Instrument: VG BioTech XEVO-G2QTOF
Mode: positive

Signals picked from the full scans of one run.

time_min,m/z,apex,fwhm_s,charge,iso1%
3.39,308.090,2.0e2,4,-,-
3.39,199.024,1.3e2,4,-,-
3.40,227.166,4.2e2,4,-,-
3.40,434.270,3.3e2,3,-,-
3.40,167.141,2.8e2,3,-,-
3.40,202.956,1.3e2,3,-,-
3.40,141.091,1.2e2,3,-,-
3.40,210.151,2.4e2,3,-,-
3.40,434.216,2.1e2,3,-,-
3.43,225.076,3.8e2,4,-,-
3.43,128.950,3.9e2,8,-,-
3.43,404.157,3.2e2,2,-,-
3.43,147.044,2.8e2,4,-,-
3.43,528.276,2.7e2,2,-,-
3.43,225.068,2.6e2,3,-,-
3.43,102.012,2.0e2,5,-,-
3.43,432.188,1.8e2,4,-,-
3.44,147.041,3.8e2,2,-,-
3.44,177.053,2.7e2,2,-,-
3.44,627.157,1.8e2,2,1,32
3.44,202.950,2.4e2,5,-,-
3.45,199.987,2.1e2,2,-,-
3.45,175.145,1.8e2,4,-,-
3.45,430.222,2.7e2,3,-,-
3.45,182.985,2.6e2,1,-,-
3.45,95.083,1.5e2,2,-,-
3.46,130.007,3.3e2,8,-,-
3.46,195.063,2.1e2,1,-,-
3.46,171.997,1.7e2,2,-,-
3.46,325.069,1.4e2,1,-,-
3.46,369.189,1.7e2,1,-,-
3.46,95.087,1.6e2,3,-,-
3.47,161.131,2.4e2,3,-,-
3.47,163.114,2.4e2,2,-,-
3.47,451.156,2.2e2,4,-,-
3.47,308.087,1.7e2,3,-,-
3.47,89.508,1.4e2,1,-,-
3.47,425.160,3.2e2,2,-,-
3.47,432.255,2.5e2,3,-,-
3.47,517.133,2.3e2,4,1,46
3.47,453.213,2.0e2,3,-,-
3.47,149.100,1.4e2,4,-,-
3.47,110.520,1.3e2,2,-,-
3.48,451.145,1.6e2,2,-,-
3.48,135.119,1.2e2,4,-,-
3.48,163.110,3.3e2,1,-,-
3.48,208.144,2.6e2,3,-,-
3.48,141.960,1.8e2,2,-,-
3.48,209.148,1.8e2,2,-,-
3.48,130.052,1.7e2,1,-,-
3.48,949.259,1.6e2,4,-,-
3.48,184.982,1.3e2,3,-,-
3.48,147.115,1.3e2,5,-,-
3.48,325.070,2.1e2,1,-,-
3.48,387.212,1.7e2,1,-,-
3.48,357.095,1.2e2,2,-,-
3.49,189.126,3.6e2,4,-,-
3.49,225.147,3.1e2,4,-,-
3.49,387.193,2.7e2,3,-,-
3.49,283.058,2.3e2,2,-,-
3.49,135.115,1.9e2,4,-,-
3.49,308.095,1.5e2,5,-,-
3.50,165.089,1.6e2,3,-,-
3.50,202.946,1.4e2,1,-,-
3.50,186.955,3.4e2,8,-,-
3.50,215.072,2.6e2,4,-,-
3.50,163.031,1.9e2,3,-,-
3.50,167.105,1.9e2,3,-,-
3.51,209.153,2.3e2,2,-,-
3.51,137.094,3.8e2,3,-,-
3.51,156.964,1.4e2,2,-,-
3.52,215.080,1.6e2,4,-,-
3.52,107.087,1.4e2,3,-,-
3.52,151.111,1.5e2,3,-,-
3.52,141.956,1.4e2,3,-,-
3.53,142.122,1.7e2,3,-,-
3.53,169.970,1.4e2,3,-,-
3.53,154.986,1.4e2,5,-,-
3.53,112.014,1.4e2,2,-,-
3.54,113.964,1.6e2,2,-,-
3.55,110.020,2.8e2,5,-,-
3.55,919.240,2.0e2,2,1,37
3.56,308.088,1.8e2,4,-,-
3.56,421.147,1.8e2,4,-,-
3.56,130.050,1.8e2,3,-,-
3.56,919.266,1.7e2,4,-,-
3.56,400.214,1.4e2,4,-,-
3.59,485.109,1.6e2,3,-,-
3.60,169.975,3.8e2,2,-,-
3.60,171.992,1.9e2,4,-,-
3.60,127.071,1.6e2,5,-,-
3.60,153.054,1.4e2,3,-,-
3.61,183.101,2.2e2,4,-,-
3.61,143.039,2.0e2,4,-,-
3.61,225.165,1.8e2,3,-,-
3.61,202.949,1.6e2,6,-,-
3.61,141.054,1.5e2,2,-,-
3.62,102.012,2.9e2,2,-,-
3.62,154.991,1.8e2,3,-,-
3.62,130.011,1.5e2,2,-,-
3.62,98.983,1.3e2,2,-,-
3.63,184.985,2.4e2,1,-,-
3.63,171.992,2.2e2,4,-,-
3.63,182.981,1.5e2,4,-,-
3.63,348.056,1.5e2,2,-,-
3.63,319.039,1.2e2,1,-,-
3.64,325.072,4.0e2,3,-,-
3.64,325.068,3.8e2,3,-,-
3.64,348.052,1.3e2,4,-,-
3.64,536.214,1.3e2,2,-,-
3.64,384.221,4.1e2,3,-,-
3.64,356.190,3.1e2,2,1,36
3.64,443.298,3.1e2,2,-,-
3.64,379.122,1.4e2,1,-,-
3.65,517.133,3.5e2,4,-,-
3.65,378.123,2.8e2,2,-,-
3.65,154.987,2.0e2,2,-,-
3.65,99.080,2.0e2,1,-,-
3.65,384.234,1.7e2,2,-,-
3.65,112.020,1.9e2,2,-,-
3.65,373.082,1.3e2,1,-,-
3.66,308.087,2.5e2,1,-,-
3.66,117.091,2.3e2,3,-,-
3.66,535.147,2.2e2,2,-,-
3.66,148.061,1.8e2,2,-,-
3.66,843.267,1.5e2,1,-,-
3.66,443.289,3.6e2,2,-,-
3.66,130.007,3.4e2,5,-,-
3.66,177.112,2.3e2,3,-,-
3.66,153.124,2.3e2,1,-,-
3.66,210.149,1.8e2,2,-,-
3.66,843.247,1.7e2,2,-,-
3.66,343.089,3.6e2,2,-,-
3.66,384.224,3.1e2,3,-,-
3.66,773.425,1.9e2,2,-,-
3.66,518.143,1.5e2,1,-,-
3.66,135.115,1.3e2,2,-,-
3.66,181.048,1.3e2,4,-,-
3.66,344.088,1.2e2,2,-,-
3.67,154.990,1.8e2,2,-,-
3.67,205.049,1.8e2,3,-,-
3.67,141.959,1.9e2,8,-,-
3.67,181.121,1.8e2,1,-,-
3.67,344.082,1.4e2,2,-,-
3.67,734.320,1.5e2,2,-,-
3.68,147.929,1.6e2,3,-,-
3.68,297.075,1.5e2,2,-,-
3.68,455.125,2.4e2,1,-,-
3.68,143.036,2.1e2,2,-,-
3.68,333.191,2.0e2,3,-,-
3.69,187.038,2.1e2,1,-,-
3.69,130.051,1.8e2,2,-,-
3.69,199.987,1.8e2,1,-,-
3.69,355.106,1.4e2,2,-,-
3.69,182.984,2.6e2,2,-,-
3.69,130.010,1.8e2,1,-,-
3.69,172.091,1.4e2,0,-,-
3.69,207.137,2.0e2,2,-,-
3.69,308.093,1.7e2,2,-,-
3.70,387.202,2.0e2,1,-,-
3.70,149.930,1.9e2,3,-,-
3.70,202.950,1.8e2,4,-,-
3.70,391.068,1.5e2,2,-,-
3.70,89.505,1.4e2,2,-,-
3.70,128.105,2.3e2,2,-,-
3.70,112.017,1.7e2,3,-,-
3.70,159.963,1.4e2,2,-,-
3.70,375.063,1.6e2,3,-,-
3.70,144.085,1.4e2,1,-,-
3.71,188.956,1.6e2,3,-,-
3.71,325.112,1.3e2,1,-,-
3.71,130.007,3.6e2,3,-,-
3.71,169.976,3.5e2,8,-,-
3.71,933.246,2.2e2,1,-,-
3.71,434.190,2.0e2,1,-,-
3.71,216.123,1.4e2,2,-,-
3.71,455.147,2.2e2,2,-,-
3.71,225.151,2.1e2,2,-,-
3.71,375.154,1.5e2,2,-,-
3.71,145.048,1.5e2,5,-,-
3.71,393.077,1.3e2,1,-,-
3.72,154.987,2.5e2,1,-,-
3.72,142.120,1.8e2,1,-,-
3.72,434.218,1.7e2,2,-,-
3.72,113.964,1.5e2,5,-,-
3.72,199.133,1.3e2,5,-,-
3.72,141.958,2.0e2,6,-,-
3.72,373.078,1.4e2,2,-,-
3.73,128.950,4.1e2,4,-,-
3.73,143.040,3.0e2,1,-,-
3.73,182.987,1.9e2,6,-,-
3.74,186.955,4.1e2,5,-,-
3.74,757.446,2.3e2,2,-,-
3.74,191.142,2.0e2,4,-,-
3.74,142.122,1.8e2,3,-,-
3.74,325.115,1.8e2,5,-,-
3.74,111.983,1.4e2,4,-,-
3.74,102.014,2.0e2,4,-,-
3.74,293.096,1.3e2,3,-,-
3.74,758.432,1.3e2,3,-,-
